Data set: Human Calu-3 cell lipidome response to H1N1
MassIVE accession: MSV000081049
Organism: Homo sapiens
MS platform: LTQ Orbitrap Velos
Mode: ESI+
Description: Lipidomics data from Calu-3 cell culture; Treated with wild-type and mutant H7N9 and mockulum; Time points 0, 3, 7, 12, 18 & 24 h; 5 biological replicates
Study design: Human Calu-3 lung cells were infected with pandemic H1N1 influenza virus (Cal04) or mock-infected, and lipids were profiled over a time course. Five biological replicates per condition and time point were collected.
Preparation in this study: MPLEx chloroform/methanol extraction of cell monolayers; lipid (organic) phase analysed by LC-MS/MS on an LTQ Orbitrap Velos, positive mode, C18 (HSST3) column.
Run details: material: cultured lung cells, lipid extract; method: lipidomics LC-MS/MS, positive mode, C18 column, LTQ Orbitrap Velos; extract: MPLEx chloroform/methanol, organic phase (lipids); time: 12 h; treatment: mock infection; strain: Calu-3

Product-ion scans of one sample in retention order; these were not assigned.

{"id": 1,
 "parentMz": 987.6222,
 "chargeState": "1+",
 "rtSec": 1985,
 "mz_array": [367.3480, 382.8682, 535.4579, 588.2565, 619.0914, 643.3925, 661.5929, 700.6292, 733.3141, 749.4456, 789.5317, 816.8717, 833.1661, 876.4012, 881.6208, 903.5741, 947.6150, 951.0917, 957.4862, 969.0427, 969.7004, 985.4602],
 "intensity_array": [15, 17, 43, 25, 29, 100, 90, 41, 13, 54, 41, 50, 81, 58, 32, 22, 45, 43, 38, 60, 40, 67]}

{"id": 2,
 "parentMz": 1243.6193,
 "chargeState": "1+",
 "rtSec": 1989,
 "mz_array": [454.1386, 510.3520, 621.4037, 622.3647, 623.4528, 939.4087, 1224.9836],
 "intensity_array": [7, 5, 89, 100, 76, 7, 3]}

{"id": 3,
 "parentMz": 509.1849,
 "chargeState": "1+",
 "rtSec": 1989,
 "mz_array": [222.9961, 279.0772, 397.0759, 453.1257, 509.1920],
 "intensity_array": [12, 7, 4, 100, 19]}

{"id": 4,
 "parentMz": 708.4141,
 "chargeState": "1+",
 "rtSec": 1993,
 "mz_array": [125.0001, 146.1471, 157.9156, 170.9678, 184.0729, 185.0752, 194.2273, 223.0505, 259.2263, 271.2045, 277.2019, 279.1145, 280.3493, 284.2105, 306.9344, 433.1526, 435.7865, 439.0621, 509.1827, 510.1746, 621.3079, 664.2819],
 "intensity_array": [7, 4, 4, 4, 100, 9, 6, 6, 5, 4, 4, 4, 4, 4, 4, 10, 4, 4, 12, 8, 11, 4]}

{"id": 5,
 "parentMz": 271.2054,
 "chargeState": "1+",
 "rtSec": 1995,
 "mz_array": [159.0888, 215.1362, 216.2357],
 "intensity_array": [24, 100, 4]}

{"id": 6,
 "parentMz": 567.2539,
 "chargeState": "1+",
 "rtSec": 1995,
 "mz_array": [159.0807, 215.1423, 216.1468, 217.1497, 223.0515, 224.0549, 225.0590, 271.2053, 272.2079, 273.2121, 279.1156, 280.1170, 281.1186, 378.0960, 379.0958, 454.1278, 455.1291, 509.1612, 510.1911, 511.1904, 565.2363, 567.2531],
 "intensity_array": [7, 11, 11, 6, 14, 17, 4, 9, 11, 8, 9, 15, 12, 12, 11, 8, 24, 5, 14, 48, 6, 100]}

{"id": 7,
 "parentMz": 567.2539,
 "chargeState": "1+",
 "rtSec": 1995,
 "mz_array": [271.1832, 272.1691, 273.1850, 280.2294, 335.1161, 336.2227, 337.1784, 378.2036, 454.3484, 455.1776, 510.2361, 511.2122],
 "intensity_array": [4, 7, 4, 4, 6, 7, 7, 4, 4, 7, 28, 100]}

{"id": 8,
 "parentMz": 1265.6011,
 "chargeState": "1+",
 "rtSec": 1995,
 "mz_array": [643.3527, 644.3801, 645.2761, 645.9117],
 "intensity_array": [50, 100, 44, 3]}

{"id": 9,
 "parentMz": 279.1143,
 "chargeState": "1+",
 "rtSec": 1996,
 "mz_array": [121.0223, 197.1682, 197.9759, 204.9917, 215.2300, 223.0137, 226.9554, 261.2816, 279.1122],
 "intensity_array": [4, 4, 3, 15, 24, 96, 3, 4, 100]}

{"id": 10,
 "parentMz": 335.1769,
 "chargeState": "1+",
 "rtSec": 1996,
 "mz_array": [205.1448, 213.1400, 215.1490, 223.0490, 243.1464, 249.1658, 271.1799, 277.1460, 279.1331, 281.1568],
 "intensity_array": [5, 21, 9, 21, 41, 6, 38, 10, 100, 11]}

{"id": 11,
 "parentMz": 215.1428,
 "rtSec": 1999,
 "mz_array": [159.0242, 173.0326, 187.2201, 197.1901],
 "intensity_array": [100, 8, 21, 27]}

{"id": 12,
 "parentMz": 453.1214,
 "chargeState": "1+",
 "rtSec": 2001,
 "mz_array": [223.0107, 241.0690, 279.0913, 397.0354],
 "intensity_array": [22, 3, 6, 100]}

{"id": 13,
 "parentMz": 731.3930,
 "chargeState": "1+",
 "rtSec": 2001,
 "mz_array": [94.0299, 95.9169, 108.0044, 111.0559, 111.0918, 126.0693, 167.0131, 184.0728, 229.1695, 346.6853, 451.9519, 453.1123, 499.1776, 509.1617, 565.9604, 621.3071, 622.2970, 643.3008],
 "intensity_array": [6, 6, 7, 12, 41, 5, 7, 100, 7, 6, 6, 17, 6, 19, 6, 7, 8, 9]}

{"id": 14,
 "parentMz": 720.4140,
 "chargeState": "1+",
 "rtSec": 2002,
 "mz_array": [100.1122, 184.0730, 621.3093],
 "intensity_array": [100, 38, 5]}

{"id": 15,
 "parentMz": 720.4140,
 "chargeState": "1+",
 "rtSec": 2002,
 "mz_array": [183.9334, 353.2821, 368.2401, 453.2762, 515.1787, 553.0579, 602.0979, 607.3362, 609.2569, 621.4967, 622.6606, 635.3883, 648.4822, 678.1571, 706.3427, 712.4857],
 "intensity_array": [40, 46, 30, 9, 100, 16, 23, 13, 37, 98, 20, 21, 34, 44, 29, 23]}

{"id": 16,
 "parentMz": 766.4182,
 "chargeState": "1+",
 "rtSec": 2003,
 "mz_array": [128.1070, 146.1175, 184.0730, 668.4786],
 "intensity_array": [100, 33, 44, 5]}

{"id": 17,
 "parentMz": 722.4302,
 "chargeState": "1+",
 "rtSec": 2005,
 "mz_array": [184.0200, 291.3566, 339.1924, 407.1976, 478.4619, 496.3486, 516.9968, 610.2289, 611.4008, 630.7878, 660.3142, 667.3187, 677.4814, 704.6128, 705.4631],
 "intensity_array": [56, 49, 16, 100, 33, 89, 43, 15, 43, 26, 60, 19, 56, 50, 24]}

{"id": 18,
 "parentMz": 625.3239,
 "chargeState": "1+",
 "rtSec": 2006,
 "mz_array": [147.1169, 148.1201, 149.1224, 190.1677, 224.0550, 225.0585, 244.9975, 247.0017, 248.0045, 298.1199, 323.0342, 324.0373, 378.0952, 379.0972, 380.0999, 381.1012, 434.1562, 435.1592, 436.1617, 437.1646, 569.2626, 625.3220],
 "intensity_array": [2, 2, 1, 1, 1, 1, 1, 2, 1, 1, 1, 1, 1, 2, 2, 1, 3, 10, 17, 11, 1, 100]}

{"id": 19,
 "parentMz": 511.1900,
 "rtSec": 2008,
 "mz_array": [222.9828, 223.9677, 225.0504, 280.0828, 281.0773, 399.0389, 454.1370, 455.1163, 511.1917],
 "intensity_array": [6, 6, 3, 3, 5, 4, 24, 100, 27]}

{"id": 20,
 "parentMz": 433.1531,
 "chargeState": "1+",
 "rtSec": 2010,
 "mz_array": [215.1411, 223.0148, 245.0054, 279.0916, 321.0182, 377.0994],
 "intensity_array": [11, 7, 12, 25, 33, 100]}

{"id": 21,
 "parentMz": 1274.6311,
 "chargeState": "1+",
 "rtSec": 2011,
 "mz_array": [509.3818, 621.6199, 622.5171, 787.9148, 915.2107, 936.4249, 954.7683, 955.5918, 956.7722, 957.4406, 963.6654, 964.8754, 970.4937, 973.5179, 996.9135, 1107.1754, 1142.4508, 1249.4592, 1256.9617],
 "intensity_array": [17, 4, 5, 19, 12, 13, 7, 15, 8, 5, 100, 54, 9, 5, 12, 4, 15, 17, 7]}

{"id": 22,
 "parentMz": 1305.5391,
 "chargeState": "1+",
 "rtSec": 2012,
 "mz_array": [417.1082, 629.1693, 667.1988, 668.2038, 669.1995, 683.2301, 684.2342, 685.2306],
 "intensity_array": [3, 6, 5, 6, 24, 14, 25, 100]}

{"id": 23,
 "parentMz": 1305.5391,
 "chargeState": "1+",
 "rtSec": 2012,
 "mz_array": [669.2308, 683.3019, 684.2918, 685.2698],
 "intensity_array": [3, 20, 30, 100]}

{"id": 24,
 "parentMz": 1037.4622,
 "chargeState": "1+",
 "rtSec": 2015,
 "mz_array": [309.6831, 549.0826, 565.4455, 602.2386, 621.4332, 639.4088, 646.5807, 744.7188, 777.8539, 779.5958, 785.4818, 862.5088, 891.5161, 908.0455, 952.5719, 961.5454, 980.1880, 1007.6969, 1018.8120, 1019.8416, 1020.7538],
 "intensity_array": [13, 25, 59, 9, 74, 17, 30, 18, 22, 78, 42, 61, 6, 49, 9, 27, 64, 100, 63, 80, 20]}

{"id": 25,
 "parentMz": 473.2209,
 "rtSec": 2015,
 "mz_array": [147.0202, 165.0308, 305.1296, 361.0936, 361.1925, 417.1583, 417.2549, 473.2209],
 "intensity_array": [5, 5, 4, 6, 100, 39, 83, 29]}

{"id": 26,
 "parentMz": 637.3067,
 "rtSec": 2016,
 "mz_array": [184.0729, 337.0229, 393.0858, 469.1175, 525.1793, 581.2421, 637.3033],
 "intensity_array": [6, 15, 27, 8, 55, 100, 11]}

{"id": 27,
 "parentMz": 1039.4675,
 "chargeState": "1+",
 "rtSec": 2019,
 "mz_array": [417.0875, 563.3408, 622.4883, 623.6635, 643.4561, 785.7454, 832.4916, 845.1251, 852.7959, 880.1255, 925.0154, 930.1475, 953.8456, 954.6603, 979.6460, 983.5496, 994.6198, 995.4037, 996.5867, 1011.6395, 1021.2836, 1021.9519],
 "intensity_array": [24, 23, 51, 31, 20, 32, 20, 19, 24, 30, 54, 18, 33, 99, 51, 37, 19, 21, 27, 20, 100, 20]}

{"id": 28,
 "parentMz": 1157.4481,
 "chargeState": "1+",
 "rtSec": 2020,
 "mz_array": [453.1017, 481.0779, 669.2059, 683.2308, 684.2311, 685.2300, 1101.3782],
 "intensity_array": [3, 8, 3, 9, 15, 100, 24]}

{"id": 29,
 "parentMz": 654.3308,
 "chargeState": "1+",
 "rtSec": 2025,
 "mz_array": [261.2180, 283.2274, 353.0570, 371.1144, 380.1358, 386.1723, 542.4711, 543.4739, 567.1580, 572.1830, 573.4570, 580.2758, 581.1793, 595.4489, 598.1699, 599.3225, 609.9356, 611.4710, 625.8088, 635.6584, 637.3372, 641.2827],
 "intensity_array": [9, 10, 14, 7, 9, 10, 17, 32, 8, 10, 12, 26, 23, 40, 75, 100, 11, 29, 16, 9, 31, 11]}

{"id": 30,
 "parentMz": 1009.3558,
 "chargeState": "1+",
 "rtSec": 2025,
 "mz_array": [317.0551, 465.0479, 479.0803, 480.0841, 481.0791, 499.0898, 645.1038, 896.2346, 897.2321],
 "intensity_array": [4, 7, 10, 12, 81, 11, 3, 8, 100]}

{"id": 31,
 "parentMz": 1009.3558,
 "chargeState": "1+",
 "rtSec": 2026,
 "mz_array": [896.4308, 897.2933, 951.3906, 952.3971, 953.3488, 953.9650],
 "intensity_array": [6, 20, 3, 32, 100, 5]}

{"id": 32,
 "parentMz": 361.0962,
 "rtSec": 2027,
 "mz_array": [147.0534, 159.1232, 165.0770, 211.0392, 223.0905, 279.2058, 305.0997, 306.0945, 331.1630],
 "intensity_array": [5, 3, 5, 4, 5, 4, 100, 4, 4]}

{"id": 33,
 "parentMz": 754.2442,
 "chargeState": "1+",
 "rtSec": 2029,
 "mz_array": [183.9909, 263.1340, 339.4156, 439.2398, 470.1432, 513.5193, 525.4824, 547.3411, 563.6818, 567.5018, 581.3503, 599.5004, 655.5872, 661.5309, 679.6904, 694.5446, 695.6635, 697.5625, 698.3654, 708.5215, 735.6018, 736.5308],
 "intensity_array": [64, 10, 9, 8, 8, 9, 17, 11, 13, 22, 13, 27, 33, 19, 22, 10, 31, 18, 11, 8, 100, 71]}

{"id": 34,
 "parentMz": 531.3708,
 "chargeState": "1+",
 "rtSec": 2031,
 "mz_array": [134.0390, 227.1441, 229.1931, 261.1804, 265.1344, 343.1412, 380.4040, 405.2550, 415.0341, 442.4053, 453.7474, 457.4127, 471.1671, 471.8538, 473.1159, 474.9819, 504.1087, 511.4297, 513.3735, 515.9088, 521.9354, 527.2617],
 "intensity_array": [12, 16, 16, 13, 28, 37, 13, 17, 15, 12, 11, 43, 47, 29, 27, 42, 100, 17, 70, 24, 31, 13]}

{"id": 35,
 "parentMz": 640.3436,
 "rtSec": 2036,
 "mz_array": [245.2480, 255.2397, 311.1113, 375.0941, 414.4955, 432.1415, 452.4233, 518.1264, 520.2048, 534.6956, 546.3757, 580.2646, 582.5959, 583.5167, 584.2833, 585.0997, 597.3148, 604.4686, 605.3941, 613.1491, 623.6578, 632.0363],
 "intensity_array": [5, 8, 14, 7, 10, 7, 11, 5, 5, 5, 13, 9, 11, 25, 100, 11, 11, 6, 7, 10, 46, 7]}

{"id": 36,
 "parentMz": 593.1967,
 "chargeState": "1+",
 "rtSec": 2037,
 "mz_array": [120.9820, 138.9926, 285.0057, 315.0563, 333.0669, 373.1098, 463.0492, 479.0799, 497.0907, 537.1329],
 "intensity_array": [7, 21, 37, 8, 5, 26, 16, 60, 8, 100]}

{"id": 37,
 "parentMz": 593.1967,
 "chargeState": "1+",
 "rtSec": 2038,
 "mz_array": [281.3069, 326.3625, 359.1884, 429.1219, 505.4997, 507.8600, 515.3244, 530.6893, 535.5125, 536.3215, 537.2593, 549.1915, 562.5350, 574.4871, 575.5344, 576.5685, 584.2248],
 "intensity_array": [4, 5, 4, 4, 6, 9, 4, 4, 4, 4, 100, 3, 6, 12, 4, 4, 3]}

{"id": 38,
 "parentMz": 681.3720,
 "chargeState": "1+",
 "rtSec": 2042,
 "mz_array": [309.3352, 393.1993, 422.1161, 425.3830, 494.4957, 535.8717, 557.6708, 601.6217, 621.3424, 622.5507, 623.5439, 625.4172, 626.2281, 636.2531, 637.4976, 638.1967, 639.3086, 644.9933, 663.3348, 664.4141, 672.3232, 673.3358],
 "intensity_array": [7, 12, 10, 19, 6, 8, 7, 8, 100, 41, 19, 12, 7, 9, 25, 7, 13, 10, 41, 40, 16, 24]}

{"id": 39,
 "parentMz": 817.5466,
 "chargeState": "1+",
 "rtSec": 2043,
 "mz_array": [120.9660, 163.1116, 184.0727, 185.0754, 195.0019, 219.1740, 283.0203, 304.3490, 307.3013, 311.2611, 323.8482, 337.2737, 339.2881, 359.2556, 361.2709, 381.2415, 428.8364, 457.2325, 459.2437, 463.2272, 479.2133, 481.2337],
 "intensity_array": [13, 22, 53, 4, 4, 100, 7, 3, 3, 3, 3, 6, 16, 8, 6, 9, 3, 7, 8, 3, 12, 6]}

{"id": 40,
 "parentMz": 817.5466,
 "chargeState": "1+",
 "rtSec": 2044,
 "mz_array": [184.0688, 219.2765, 359.3895, 431.2729, 457.3739, 459.3767, 461.2644, 464.2037, 479.2603, 481.4083, 507.2953, 538.6471, 576.3885, 632.3863, 634.5738, 688.4728, 719.5682, 758.4982, 759.9698, 761.5448, 775.3698, 799.5278],
 "intensity_array": [6, 5, 4, 9, 15, 22, 5, 8, 41, 21, 8, 4, 74, 100, 4, 20, 6, 5, 6, 5, 4, 21]}

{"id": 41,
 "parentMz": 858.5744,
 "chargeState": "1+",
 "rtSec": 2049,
 "mz_array": [184.0748, 283.9203, 321.3574, 459.2690, 502.1552, 503.4070, 505.3461, 584.2255, 589.4117, 598.5231, 637.9979, 662.4887, 673.7183, 675.8646, 774.8075, 794.8239, 799.6531, 802.5304, 812.7462, 826.5676, 840.5508, 841.6814],
 "intensity_array": [70, 23, 19, 19, 31, 22, 27, 20, 20, 56, 18, 36, 43, 21, 21, 31, 27, 27, 22, 20, 100, 36]}

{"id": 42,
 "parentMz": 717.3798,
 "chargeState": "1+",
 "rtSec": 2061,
 "mz_array": [184.1218, 217.1307, 219.2368, 313.3354, 405.1710, 407.2268, 433.3412, 477.2883, 482.2220, 484.2259, 503.5656, 522.3665, 532.2256, 610.5021, 643.7191, 644.4482, 656.7892, 657.4391, 660.4117, 661.3699, 699.6815, 700.5920],
 "intensity_array": [45, 75, 32, 16, 51, 16, 100, 17, 49, 19, 27, 22, 15, 14, 20, 21, 28, 28, 14, 33, 84, 24]}

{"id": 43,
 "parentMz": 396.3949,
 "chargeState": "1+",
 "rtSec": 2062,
 "mz_array": [92.9668, 108.9001, 130.0423, 140.1217, 151.1088, 159.0798, 163.0174, 175.0161, 198.8388, 205.0388, 223.0510, 223.2389, 241.0618, 258.3241, 265.9292, 338.3356, 384.8630],
 "intensity_array": [4, 4, 4, 4, 4, 17, 4, 6, 4, 6, 100, 4, 41, 4, 4, 5, 4]}

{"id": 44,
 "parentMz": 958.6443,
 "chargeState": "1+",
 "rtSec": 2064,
 "mz_array": [605.3381, 613.9999, 620.8019, 621.4637, 624.4877, 681.8486, 683.2689, 795.4955, 796.7139, 809.4236, 811.5231, 815.8551, 816.6854, 839.8234, 873.4380, 898.9611, 901.6418, 915.7035, 922.7621, 929.5914, 941.1125, 951.0349],
 "intensity_array": [10, 10, 11, 100, 9, 6, 7, 7, 6, 6, 9, 23, 8, 10, 19, 32, 7, 6, 7, 14, 7, 6]}

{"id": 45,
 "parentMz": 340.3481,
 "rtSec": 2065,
 "mz_array": [303.3619, 305.2888, 323.3336],
 "intensity_array": [3, 46, 100]}

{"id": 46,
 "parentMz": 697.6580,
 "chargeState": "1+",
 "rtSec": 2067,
 "mz_array": [326.3689, 475.1231, 518.5349, 553.4816, 559.9423, 567.1673, 573.4744, 577.5746, 591.2487, 599.6021, 609.6909, 636.3737, 637.5425, 639.5981, 641.2610, 653.0760, 655.4604, 666.1757, 669.6454, 679.3250, 680.2246, 680.8901],
 "intensity_array": [9, 12, 17, 8, 13, 12, 19, 18, 16, 100, 9, 17, 19, 27, 16, 14, 15, 18, 9, 15, 42, 11]}

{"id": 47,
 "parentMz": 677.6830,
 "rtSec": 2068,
 "mz_array": [338.3036, 339.3516, 340.3993, 386.4320, 422.1421, 441.1866, 503.5828, 505.5608, 529.3659, 557.4139, 579.7670, 592.6860, 601.3980, 602.8133, 618.5215, 621.3697, 629.5788, 633.3119, 650.3458, 659.5281, 660.4879, 661.3107],
 "intensity_array": [48, 100, 32, 6, 5, 8, 10, 7, 8, 15, 16, 7, 9, 7, 7, 8, 7, 6, 11, 65, 6, 5]}

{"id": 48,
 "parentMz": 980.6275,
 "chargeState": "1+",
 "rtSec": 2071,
 "mz_array": [464.2571, 507.3745, 535.3753, 551.1616, 643.2523, 674.0370, 721.4644, 722.5298, 787.6316, 794.5857, 844.8378, 856.6884, 867.9838, 895.8507, 918.1798, 936.4785, 943.7096, 945.6746, 956.8783, 961.8789, 962.5896, 963.7756],
 "intensity_array": [9, 9, 9, 9, 100, 15, 10, 14, 9, 8, 8, 8, 9, 16, 20, 10, 16, 9, 14, 9, 23, 13]}

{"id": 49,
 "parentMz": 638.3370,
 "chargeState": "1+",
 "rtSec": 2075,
 "mz_array": [257.0483, 269.9898, 311.2213, 327.2447, 369.1960, 377.1192, 383.1874, 387.3119, 399.3700, 415.1640, 490.3238, 517.7104, 527.2346, 536.6377, 569.9669, 582.3358, 583.3390, 594.7415, 621.4906, 622.5666, 623.2216, 630.9894],
 "intensity_array": [4, 6, 9, 5, 5, 7, 6, 5, 4, 7, 4, 11, 13, 4, 6, 25, 100, 4, 12, 5, 6, 13]}

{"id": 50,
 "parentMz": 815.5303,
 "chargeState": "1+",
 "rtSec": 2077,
 "mz_array": [184.0802, 459.2357, 460.3404, 461.2498, 462.3744, 463.2393, 477.4215, 478.2903, 481.3137, 529.2457, 630.0124, 635.5756, 643.6648, 686.2615, 757.9043, 771.1350, 771.7511, 797.6804, 798.7072],
 "intensity_array": [17, 100, 10, 60, 5, 83, 8, 5, 13, 4, 11, 5, 6, 7, 4, 4, 6, 25, 14]}

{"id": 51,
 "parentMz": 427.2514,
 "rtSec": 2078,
 "mz_array": [129.0521, 165.0300, 178.9578, 195.0420, 246.9787, 261.0131, 263.0575, 269.1959, 287.2892, 329.1059, 343.1081, 345.1638, 347.0966, 409.3373],
 "intensity_array": [4, 5, 53, 5, 83, 89, 6, 39, 10, 100, 4, 5, 4, 6]}

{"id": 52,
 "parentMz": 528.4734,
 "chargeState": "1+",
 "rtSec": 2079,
 "mz_array": [211.1546, 297.0167, 327.2810, 366.1930, 382.3789, 387.4416, 401.3613, 426.1241, 438.3394, 448.3486, 451.7322, 468.4413, 470.3260, 472.3966, 482.4175, 484.2813, 486.3907, 498.7375, 499.5140, 510.3966, 511.3520, 520.0399],
 "intensity_array": [10, 10, 9, 9, 9, 8, 8, 9, 9, 13, 13, 22, 16, 22, 25, 8, 10, 10, 11, 68, 100, 24]}

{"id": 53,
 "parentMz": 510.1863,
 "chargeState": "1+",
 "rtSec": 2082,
 "mz_array": [104.1070, 223.0517, 224.0547, 237.0792, 238.0798, 239.0756, 279.1140, 280.1178, 398.0640, 454.1255, 510.1889],
 "intensity_array": [11, 19, 16, 100, 32, 77, 3, 4, 3, 17, 20]}

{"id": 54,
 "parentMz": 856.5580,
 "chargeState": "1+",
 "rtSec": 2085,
 "mz_array": [184.0520, 283.0559, 284.0676, 500.2972, 501.3254, 503.2488, 504.3793, 505.3383, 573.4724, 574.5570, 596.4822, 671.7238, 715.5720, 758.5356, 769.5759, 770.8865, 771.9077, 796.2780, 797.6343, 829.5760, 838.6416, 839.5801],
 "intensity_array": [100, 96, 15, 30, 18, 16, 12, 12, 12, 24, 80, 13, 13, 14, 78, 18, 12, 13, 19, 12, 59, 17]}

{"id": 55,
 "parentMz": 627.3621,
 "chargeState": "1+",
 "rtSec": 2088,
 "mz_array": [145.0326, 268.2304, 341.2328, 343.3040, 427.2154, 429.3545, 459.2798, 479.3970, 505.1673, 507.4927, 541.0276, 549.4606, 565.4692, 569.0304, 571.4230, 581.1200, 585.3300, 597.5331, 599.8044, 608.6312, 609.5042, 610.6795],
 "intensity_array": [10, 24, 100, 47, 9, 47, 15, 17, 49, 12, 40, 12, 16, 43, 13, 13, 12, 17, 36, 14, 40, 15]}

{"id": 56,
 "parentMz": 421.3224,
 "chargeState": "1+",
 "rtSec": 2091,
 "mz_array": [127.1525, 128.1307, 142.0640, 249.1219, 261.0461, 262.1306, 263.1852, 275.1869, 276.2134, 277.1927, 291.2251, 295.1409, 309.1075, 319.0228, 335.6704, 361.1195, 365.2218, 375.2532, 377.2016, 385.1082, 389.4216, 403.4062],
 "intensity_array": [27, 22, 10, 9, 10, 14, 10, 14, 39, 39, 11, 11, 12, 10, 12, 24, 22, 12, 12, 8, 8, 100]}

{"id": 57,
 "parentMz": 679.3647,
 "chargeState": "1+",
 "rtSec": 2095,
 "mz_array": [184.0600, 273.2616, 309.1339, 388.1825, 429.3296, 541.0629, 547.5970, 560.9909, 564.3347, 577.8955, 593.9636, 607.2137, 616.2317, 618.0103, 619.4103, 621.9017, 623.5080, 626.4059, 637.3798, 649.3467, 661.4087, 662.4955],
 "intensity_array": [25, 5, 7, 11, 5, 5, 11, 6, 7, 5, 11, 5, 6, 7, 13, 10, 6, 5, 10, 7, 100, 68]}

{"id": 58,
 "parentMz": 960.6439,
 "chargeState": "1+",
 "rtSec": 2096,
 "mz_array": [336.1005, 390.0203, 565.3127, 621.4132, 783.6393, 808.6345, 811.4818, 819.6527, 828.5544, 840.6437, 858.8781, 872.1614, 875.6593, 898.3793, 900.9010, 901.8740, 912.7870, 924.5564, 930.2109, 941.9064, 942.5880, 943.8268],
 "intensity_array": [23, 19, 22, 48, 24, 20, 26, 31, 22, 95, 22, 24, 100, 20, 29, 53, 23, 82, 32, 22, 23, 58]}

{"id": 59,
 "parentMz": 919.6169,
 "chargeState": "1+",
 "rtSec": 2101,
 "mz_array": [456.2849, 544.0204, 650.0425, 659.5093, 669.9257, 734.7977, 761.3420, 781.4583, 782.3503, 795.5126, 830.6786, 832.5245, 833.2410, 848.6357, 856.5634, 860.4514, 875.6573, 884.4807, 891.3806, 901.5344, 902.6229, 905.3552],
 "intensity_array": [17, 14, 15, 75, 16, 17, 20, 19, 20, 29, 16, 54, 17, 15, 49, 41, 40, 19, 20, 100, 31, 16]}

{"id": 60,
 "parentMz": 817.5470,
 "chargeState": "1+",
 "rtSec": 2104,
 "mz_array": [282.9900, 431.2386, 433.2711, 459.1060, 463.9844, 479.1866, 481.4263, 505.2385, 507.2888, 557.6103, 617.3796, 620.5575, 688.3789, 698.0035, 728.3477, 744.7069, 758.5862, 771.5275, 795.8175, 799.6279, 800.5532, 817.5513],
 "intensity_array": [10, 7, 10, 19, 4, 6, 6, 45, 26, 7, 5, 5, 11, 5, 5, 7, 16, 11, 6, 28, 6, 100]}

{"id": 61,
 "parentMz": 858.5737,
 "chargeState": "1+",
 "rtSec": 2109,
 "mz_array": [184.0496, 320.1161, 382.3240, 504.3577, 596.8090, 598.4719, 673.5784, 691.5459, 708.1846, 760.6162, 763.1752, 771.5387, 773.5494, 798.6014, 822.5573, 826.7118, 831.4257, 839.5376, 840.6039, 841.4657, 842.5331, 844.8018],
 "intensity_array": [56, 15, 16, 19, 18, 78, 28, 15, 15, 18, 19, 51, 21, 17, 44, 28, 28, 24, 100, 32, 21, 27]}

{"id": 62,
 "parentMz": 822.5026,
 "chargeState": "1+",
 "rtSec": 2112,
 "mz_array": [386.1629, 604.3636, 763.6604],
 "intensity_array": [30, 100, 3]}

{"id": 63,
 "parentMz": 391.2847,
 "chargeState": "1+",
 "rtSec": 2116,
 "mz_array": [113.0597, 148.9663, 166.9637, 261.0439, 279.1046, 373.2864],
 "intensity_array": [33, 81, 18, 23, 100, 4]}
